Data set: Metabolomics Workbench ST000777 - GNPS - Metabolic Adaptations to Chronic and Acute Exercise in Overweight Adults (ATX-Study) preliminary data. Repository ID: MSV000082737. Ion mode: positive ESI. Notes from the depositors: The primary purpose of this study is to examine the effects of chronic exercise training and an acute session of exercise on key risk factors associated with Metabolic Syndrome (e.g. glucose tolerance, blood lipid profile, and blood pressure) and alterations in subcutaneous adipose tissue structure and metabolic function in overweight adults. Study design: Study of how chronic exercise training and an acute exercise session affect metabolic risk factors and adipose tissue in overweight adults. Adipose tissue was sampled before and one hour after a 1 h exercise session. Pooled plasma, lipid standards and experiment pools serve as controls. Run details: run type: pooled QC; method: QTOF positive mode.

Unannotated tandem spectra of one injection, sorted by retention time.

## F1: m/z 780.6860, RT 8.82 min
{102.126, 67}
{102.134, 71}
{146.977, 99}
{184.072, 347}
{420.342, 48}
{553.508, 37}
{575.509, 169}
{597.487, 594}
{597.521, 38}
{639.520, 59}
{721.480, 818}
{744.493, 128}
{745.599, 64}
{745.626, 146}
{745.636, 43}
{780.679, 999}

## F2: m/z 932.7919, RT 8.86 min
{277.213, 19}
{489.355, 27}
{491.383, 31}
{493.394, 62}
{533.405, 25}
{579.521, 30}
{603.516, 40}
{603.537, 139}
{613.486, 86}
{615.503, 200}
{617.507, 48}
{773.619, 50}
{773.643, 61}
{797.658, 32}
{828.544, 33}
{872.531, 34}
{879.746, 79}
{897.737, 134}
{897.769, 120}
{914.680, 22}
{915.710, 37}
{932.787, 999}

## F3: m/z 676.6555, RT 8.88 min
{184.072, 44}
{264.268, 279}
{280.300, 36}
{292.302, 165}
{310.305, 104}
{616.170, 53}
{640.628, 68}
{658.608, 41}
{658.652, 771}
{676.654, 999}

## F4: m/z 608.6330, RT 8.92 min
{268.301, 332}
{286.297, 16}
{286.312, 72}
{340.362, 62}
{590.625, 401}
{608.631, 999}

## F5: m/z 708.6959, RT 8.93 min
{59.063, 44}
{263.237, 64}
{313.275, 21}
{407.318, 80}
{409.334, 288}
{411.349, 999}
{435.348, 897}
{437.363, 141}
{463.378, 80}
{491.410, 39}
{493.420, 34}
{519.451, 24}
{521.455, 105}
{547.471, 40}
{549.484, 177}
{551.331, 21}
{575.504, 675}
{603.535, 205}
{663.450, 39}
{673.616, 37}
{691.584, 30}
{708.696, 376}

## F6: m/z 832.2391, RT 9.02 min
{147.064, 23}
{184.073, 39}
{185.077, 10}
{207.031, 18}
{221.086, 52}
{266.996, 43}
{281.051, 79}
{295.104, 9}
{341.006, 10}
{341.026, 41}
{355.069, 288}
{415.036, 30}
{429.091, 45}
{503.105, 74}
{577.145, 38}
{815.691, 10}
{832.244, 999}

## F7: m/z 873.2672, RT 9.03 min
{59.062, 144}
{184.073, 72}
{184.089, 48}
{785.603, 100}
{786.573, 349}
{786.600, 399}
{855.711, 52}
{855.733, 156}
{873.276, 999}

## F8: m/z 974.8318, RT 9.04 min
{88.114, 43}
{89.116, 6}
{892.731, 75}
{916.663, 19}
{974.832, 999}

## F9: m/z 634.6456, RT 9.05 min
{88.112, 6}
{266.187, 100}
{266.283, 155}
{284.295, 11}
{368.386, 123}
{368.401, 37}
{616.633, 290}
{634.649, 999}

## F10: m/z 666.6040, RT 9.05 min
{264.267, 122}
{265.270, 82}
{265.281, 48}
{266.270, 32}
{278.290, 24}
{279.285, 59}
{292.303, 33}
{297.299, 25}
{369.347, 171}
{554.341, 23}
{630.622, 49}
{630.657, 24}
{631.544, 86}
{647.665, 56}
{648.659, 999}
{666.607, 910}

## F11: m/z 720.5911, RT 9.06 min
{135.119, 70}
{161.127, 58}
{165.161, 58}
{184.075, 195}
{255.206, 73}
{313.156, 54}
{317.213, 54}
{369.351, 894}
{369.382, 87}
{370.366, 58}
{579.509, 164}
{579.536, 310}
{579.562, 73}
{703.568, 241}
{720.597, 999}

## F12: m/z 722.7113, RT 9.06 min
{59.063, 230}
{369.354, 326}
{371.353, 67}
{423.348, 255}
{425.364, 485}
{439.368, 65}
{449.361, 131}
{449.378, 111}
{451.376, 81}
{463.382, 189}
{477.397, 74}
{505.420, 74}
{535.471, 72}
{547.473, 109}
{561.484, 245}
{575.495, 186}
{575.518, 60}
{589.523, 63}
{607.568, 169}
{671.560, 99}
{705.611, 73}
{722.710, 999}

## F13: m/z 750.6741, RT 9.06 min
{88.113, 671}
{369.352, 99}
{690.565, 45}
{709.391, 41}
{733.555, 52}
{748.171, 63}
{750.677, 999}

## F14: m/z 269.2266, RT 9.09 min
{81.077, 164}
{93.072, 141}
{105.078, 299}
{119.085, 199}
{141.073, 87}
{143.087, 87}
{144.156, 197}
{145.104, 263}
{149.023, 222}
{168.162, 47}
{185.134, 149}
{189.166, 75}
{224.119, 55}
{227.131, 165}
{251.971, 231}
{269.227, 999}

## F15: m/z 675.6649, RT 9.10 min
{360.354, 197}
{640.631, 999}
{658.639, 21}
{675.665, 142}

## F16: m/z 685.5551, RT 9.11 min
{109.106, 21}
{121.105, 30}
{175.149, 36}
{193.192, 37}
{247.240, 32}
{299.195, 35}
{317.213, 120}
{369.354, 305}
{411.352, 346}
{412.351, 510}
{439.381, 437}
{440.386, 441}
{467.407, 443}
{468.414, 743}
{495.441, 216}
{496.444, 295}
{523.466, 93}
{524.478, 557}
{551.497, 48}
{552.490, 48}
{612.580, 67}
{685.552, 999}

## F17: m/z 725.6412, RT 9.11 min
{59.065, 84}
{59.073, 12}
{146.979, 6}
{335.117, 29}
{335.173, 19}
{357.196, 70}
{369.348, 20}
{413.262, 65}
{542.496, 142}
{665.500, 27}
{666.478, 96}
{666.507, 14}
{690.506, 14}
{725.636, 999}

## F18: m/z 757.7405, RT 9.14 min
{100.112, 435}
{184.074, 407}
{185.067, 34}
{282.282, 42}
{337.235, 105}
{337.247, 267}
{338.245, 492}
{397.295, 86}
{416.294, 38}
{417.314, 51}
{636.549, 47}
{696.593, 188}
{697.590, 982}
{722.530, 33}
{740.514, 34}
{740.554, 50}
{757.730, 999}

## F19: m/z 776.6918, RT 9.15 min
{88.113, 218}
{184.075, 27}
{716.441, 35}
{716.469, 33}
{733.511, 33}
{776.694, 999}

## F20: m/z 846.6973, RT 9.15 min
{184.073, 78}
{185.078, 32}
{343.262, 16}
{501.400, 29}
{573.407, 20}
{573.504, 15}
{623.498, 21}
{663.421, 16}
{682.638, 17}
{688.592, 11}
{758.569, 84}
{758.592, 12}
{759.563, 160}
{759.588, 118}
{784.636, 18}
{786.481, 12}
{786.564, 54}
{786.612, 42}
{787.565, 48}
{829.699, 18}
{829.726, 31}
{846.693, 999}

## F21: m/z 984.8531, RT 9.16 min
{88.114, 156}
{100.116, 12}
{429.380, 131}
{430.367, 38}
{430.392, 75}
{445.362, 123}
{623.505, 15}
{711.504, 48}
{879.736, 36}
{902.700, 109}
{924.619, 129}
{931.760, 55}
{949.739, 168}
{949.773, 56}
{967.713, 56}
{984.866, 999}

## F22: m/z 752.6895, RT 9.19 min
{59.064, 104}
{88.114, 999}
{161.130, 46}
{361.240, 103}
{361.266, 171}
{369.349, 104}
{484.284, 159}

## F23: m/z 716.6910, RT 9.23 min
{59.063, 155}
{400.322, 17}
{716.694, 999}

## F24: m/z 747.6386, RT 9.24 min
{59.063, 81}
{88.115, 58}
{102.130, 13}
{184.077, 48}
{524.477, 20}
{659.580, 34}
{681.630, 69}
{687.551, 122}
{687.640, 133}
{729.590, 12}
{747.634, 999}

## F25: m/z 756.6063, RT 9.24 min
{184.072, 32}
{337.243, 237}
{360.358, 6}
{381.262, 10}
{397.288, 21}
{636.523, 14}
{696.582, 305}
{756.610, 999}

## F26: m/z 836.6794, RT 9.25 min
{184.076, 625}
{339.293, 200}
{521.462, 217}
{523.470, 170}
{537.449, 552}
{537.470, 231}
{549.488, 610}
{551.499, 293}
{551.518, 143}
{563.466, 999}
{563.485, 161}
{565.480, 412}
{577.495, 163}
{577.527, 277}
{591.511, 840}
{653.553, 139}
{653.610, 408}
{776.563, 340}
{776.591, 151}
{777.613, 151}
{819.701, 330}
{836.689, 837}

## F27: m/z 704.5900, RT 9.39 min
{95.087, 28}
{135.116, 58}
{147.116, 35}
{161.134, 36}
{184.071, 92}
{185.073, 73}
{189.164, 39}
{243.213, 33}
{257.233, 46}
{287.276, 60}
{301.216, 49}
{319.227, 545}
{369.354, 999}
{687.568, 579}
{687.606, 37}
{704.581, 651}

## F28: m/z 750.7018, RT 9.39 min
{88.113, 999}
{451.375, 100}
{453.392, 398}
{465.388, 45}
{477.396, 232}
{479.406, 36}
{491.389, 29}
{491.411, 130}
{493.422, 50}
{505.423, 85}
{519.443, 62}
{533.445, 78}
{547.463, 54}
{549.488, 66}
{561.491, 172}
{563.506, 54}
{575.506, 189}
{733.626, 40}

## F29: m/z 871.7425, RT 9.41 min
{100.112, 7}
{179.146, 12}
{184.072, 8}
{277.216, 43}
{351.244, 7}
{577.521, 142}
{589.478, 109}
{591.507, 9}
{615.499, 157}
{617.506, 11}
{784.580, 20}
{784.627, 10}
{868.925, 10}
{871.733, 999}

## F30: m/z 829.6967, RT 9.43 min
{59.064, 21}
{184.075, 109}
{185.074, 5}
{530.392, 12}
{549.420, 15}
{549.526, 12}
{601.513, 10}
{646.495, 12}
{646.513, 7}
{725.525, 7}
{744.623, 211}
{769.544, 7}
{769.583, 33}
{769.621, 32}
{770.485, 58}
{793.583, 22}
{812.604, 15}
{812.657, 38}
{829.706, 999}

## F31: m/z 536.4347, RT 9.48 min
{88.111, 24}
{157.102, 158}
{223.154, 113}
{281.049, 741}
{326.965, 228}
{399.054, 151}
{415.045, 51}
{444.381, 160}
{503.106, 109}
{536.429, 999}

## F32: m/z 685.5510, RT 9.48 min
{317.211, 152}
{370.366, 22}
{685.546, 999}

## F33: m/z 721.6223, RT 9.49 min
{59.062, 46}
{451.216, 126}
{577.512, 31}
{580.531, 93}
{704.385, 23}
{721.628, 999}

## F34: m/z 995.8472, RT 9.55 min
{88.112, 9}
{102.130, 6}
{184.073, 103}
{429.370, 49}
{445.352, 6}
{599.505, 14}
{604.533, 23}
{645.491, 7}
{713.531, 15}
{713.601, 12}
{960.825, 26}
{977.706, 17}
{977.838, 9}
{977.870, 26}
{995.848, 999}

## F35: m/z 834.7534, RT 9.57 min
{88.078, 8}
{88.113, 211}
{184.074, 59}
{519.434, 9}
{521.457, 28}
{523.471, 64}
{535.331, 10}
{547.475, 31}
{549.487, 89}
{561.355, 9}
{561.448, 21}
{575.504, 228}
{577.520, 111}
{603.531, 116}
{607.566, 9}
{651.514, 8}
{651.549, 12}
{775.514, 16}
{817.675, 16}
{817.702, 16}
{832.085, 8}
{834.747, 999}

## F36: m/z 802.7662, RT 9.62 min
{184.074, 353}
{264.268, 153}
{481.428, 170}
{502.499, 219}
{503.411, 265}
{505.423, 286}
{507.432, 98}
{522.523, 84}
{529.415, 136}
{531.437, 89}
{545.441, 87}
{545.468, 103}
{547.481, 165}
{561.492, 101}
{573.485, 279}
{575.501, 145}
{578.525, 174}
{579.524, 130}
{601.523, 452}
{784.753, 999}
{785.654, 137}
{802.759, 515}

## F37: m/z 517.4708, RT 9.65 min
{177.115, 58}
{359.206, 111}
{472.324, 127}
{517.473, 999}

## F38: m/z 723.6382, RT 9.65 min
{59.064, 24}
{59.070, 10}
{608.562, 79}
{663.438, 239}
{663.495, 33}
{706.519, 51}
{723.629, 999}

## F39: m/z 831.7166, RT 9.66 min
{59.065, 44}
{59.079, 9}
{184.070, 9}
{559.460, 21}
{585.495, 11}
{586.474, 16}
{746.645, 55}
{813.805, 19}
{831.718, 999}

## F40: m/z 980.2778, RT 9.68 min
{221.083, 48}
{281.051, 82}
{291.234, 15}
{326.960, 10}
{341.024, 53}
{355.070, 88}
{429.091, 158}
{503.109, 96}
{655.471, 59}
{898.668, 26}
{898.697, 9}
{963.262, 44}
{963.680, 27}
{963.709, 30}
{963.735, 86}
{963.769, 80}
{980.288, 999}

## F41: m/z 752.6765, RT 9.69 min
{88.114, 39}
{451.385, 40}
{453.396, 204}
{465.397, 65}
{467.409, 48}
{479.412, 241}
{493.430, 78}
{495.445, 123}
{507.444, 76}
{523.462, 31}
{535.472, 126}
{537.473, 27}
{537.500, 33}
{549.499, 38}
{551.508, 100}
{563.491, 33}
{563.508, 42}
{565.523, 30}
{577.512, 97}
{591.531, 69}
{734.744, 53}
{752.673, 999}

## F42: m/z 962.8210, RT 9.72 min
{88.080, 7}
{88.113, 62}
{371.293, 6}
{432.323, 6}
{457.320, 15}
{517.350, 21}
{573.480, 5}
{615.502, 11}
{649.510, 15}
{651.533, 171}
{653.559, 7}
{689.431, 15}
{746.663, 8}
{880.702, 9}
{902.630, 39}
{945.770, 69}
{962.819, 999}

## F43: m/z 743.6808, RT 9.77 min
{184.074, 130}
{440.364, 102}
{441.385, 102}
{442.392, 28}
{467.407, 57}
{468.422, 100}
{469.400, 67}
{469.418, 173}
{470.430, 139}
{496.443, 177}
{497.453, 34}
{498.453, 49}
{524.477, 40}
{525.472, 71}
{526.487, 101}
{552.496, 62}
{553.512, 78}
{554.496, 52}
{554.505, 50}
{554.528, 31}
{581.543, 43}
{743.686, 999}

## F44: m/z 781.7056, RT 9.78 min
{59.063, 57}
{184.075, 66}
{475.322, 19}
{481.413, 19}
{482.437, 22}
{496.436, 19}
{521.457, 40}
{522.463, 60}
{527.450, 30}
{536.466, 33}
{550.489, 20}
{564.514, 63}
{576.498, 31}
{578.509, 55}
{579.519, 84}
{592.529, 32}
{598.473, 45}
{722.462, 79}
{722.496, 23}
{722.536, 23}
{746.621, 117}
{781.703, 999}

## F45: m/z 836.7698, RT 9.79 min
{88.079, 7}
{88.114, 259}
{184.072, 12}
{521.456, 8}
{523.481, 12}
{549.491, 71}
{551.504, 22}
{563.476, 14}
{575.510, 6}
{577.518, 212}
{579.539, 15}
{605.547, 34}
{819.712, 14}
{822.678, 7}
{834.055, 7}
{836.763, 999}

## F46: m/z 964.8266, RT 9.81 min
{88.112, 125}
{332.156, 13}
{656.489, 18}
{661.445, 15}
{904.658, 17}
{964.827, 999}

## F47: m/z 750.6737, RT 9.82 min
{88.114, 863}
{311.243, 43}
{494.426, 54}
{750.674, 999}

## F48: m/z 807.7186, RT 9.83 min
{59.064, 14}
{184.073, 190}
{493.415, 60}
{508.457, 74}
{509.454, 68}
{510.453, 27}
{510.472, 7}
{519.435, 82}
{519.451, 14}
{521.451, 33}
{534.450, 52}
{536.471, 28}
{547.472, 112}
{548.483, 112}
{549.492, 49}
{550.485, 49}
{562.497, 21}
{575.504, 215}
{577.530, 14}
{807.710, 999}

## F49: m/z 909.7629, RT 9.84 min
{59.062, 35}
{597.487, 71}
{599.488, 44}
{599.510, 44}
{808.577, 23}
{824.667, 108}
{824.698, 37}
{909.759, 999}

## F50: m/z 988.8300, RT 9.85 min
{88.113, 122}
{677.552, 36}
{677.572, 12}
{907.507, 14}
{907.532, 21}
{907.558, 14}
{950.718, 43}
{971.658, 14}
{988.831, 999}

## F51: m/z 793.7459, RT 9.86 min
{263.236, 41}
{491.413, 34}
{492.414, 53}
{493.425, 199}
{494.428, 320}
{495.440, 417}
{496.444, 999}
{519.441, 490}
{520.444, 920}
{521.457, 105}
{522.459, 196}
{547.472, 227}
{548.476, 492}
{549.487, 36}
{550.492, 101}
{575.503, 350}
{576.507, 926}
{577.520, 49}
{578.522, 151}
{603.535, 47}
{604.537, 174}
{776.683, 65}

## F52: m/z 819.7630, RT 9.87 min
{263.237, 38}
{519.441, 356}
{520.445, 614}
{521.457, 617}
{522.460, 999}
{524.473, 23}
{545.455, 142}
{546.460, 265}
{547.472, 186}
{548.476, 410}
{573.489, 183}
{574.491, 409}
{575.505, 107}
{576.507, 232}
{601.519, 259}
{602.522, 743}
{784.692, 36}
{802.701, 231}

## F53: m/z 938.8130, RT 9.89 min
{88.113, 88}
{277.211, 7}
{339.288, 8}
{549.493, 44}
{577.529, 13}
{601.512, 10}
{603.533, 46}
{617.501, 11}
{623.507, 28}
{625.520, 69}
{627.532, 100}
{629.544, 10}
{639.492, 7}
{651.544, 8}
{921.756, 42}
{938.804, 999}

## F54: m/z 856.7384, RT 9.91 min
{184.075, 7}
{261.223, 14}
{299.260, 10}
{337.276, 23}
{535.469, 17}
{557.457, 25}
{559.472, 171}
{561.490, 145}
{563.500, 20}
{571.466, 17}
{573.474, 10}
{575.500, 31}
{583.470, 9}
{585.482, 23}
{597.484, 100}
{599.499, 195}
{601.513, 29}
{791.555, 9}
{821.705, 16}
{839.713, 107}
{849.698, 9}
{856.736, 999}

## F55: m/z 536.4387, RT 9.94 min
{88.117, 42}
{147.065, 81}
{159.125, 112}
{267.217, 146}
{281.045, 261}
{281.062, 221}
{326.970, 81}
{444.375, 812}
{503.108, 50}
{503.131, 150}
{519.133, 305}
{536.446, 999}

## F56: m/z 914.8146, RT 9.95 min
{88.113, 124}
{601.522, 108}
{603.536, 692}
{615.498, 40}
{897.753, 112}
{914.805, 999}

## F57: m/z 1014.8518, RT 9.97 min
{88.114, 129}
{430.382, 50}
{547.482, 42}
{675.426, 62}
{850.706, 181}
{856.659, 70}
{876.722, 118}
{929.739, 18}
{954.690, 74}
{997.666, 385}
{1014.844, 999}

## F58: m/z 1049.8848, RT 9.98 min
{184.074, 122}
{767.659, 6}
{769.661, 11}
{769.693, 7}
{793.664, 14}
{875.688, 19}
{876.719, 43}
{936.523, 8}
{936.554, 8}
{953.734, 12}
{1049.899, 999}

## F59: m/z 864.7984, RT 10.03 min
{88.114, 294}
{549.492, 23}
{551.504, 19}
{575.501, 12}
{577.518, 232}
{591.505, 11}
{600.488, 6}
{605.551, 45}
{847.722, 9}
{864.800, 999}

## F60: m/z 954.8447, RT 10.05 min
{88.116, 6}
{100.113, 12}
{101.116, 6}
{102.130, 140}
{269.001, 10}
{341.025, 5}
{355.073, 19}
{357.070, 8}
{371.105, 15}
{372.111, 6}
{847.583, 11}
{951.724, 12}
{954.844, 999}

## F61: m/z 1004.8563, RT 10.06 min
{60.085, 7}
{88.113, 9}
{100.115, 17}
{102.129, 101}
{1004.859, 999}

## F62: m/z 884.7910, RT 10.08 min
{263.239, 29}
{585.487, 147}
{587.503, 999}
{589.517, 163}
{597.483, 63}
{599.503, 528}
{601.515, 88}
{849.726, 27}
{867.742, 339}

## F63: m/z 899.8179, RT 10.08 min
{338.278, 24}
{339.288, 25}
{340.292, 22}
{575.495, 36}
{576.505, 67}
{577.513, 80}
{578.513, 58}
{598.485, 73}
{599.499, 364}
{600.506, 667}
{601.518, 567}
{602.521, 999}
{603.526, 154}
{604.530, 155}
{624.501, 25}
{625.512, 36}
{626.518, 53}
{627.521, 24}
{864.744, 64}
{881.739, 27}
{882.756, 587}
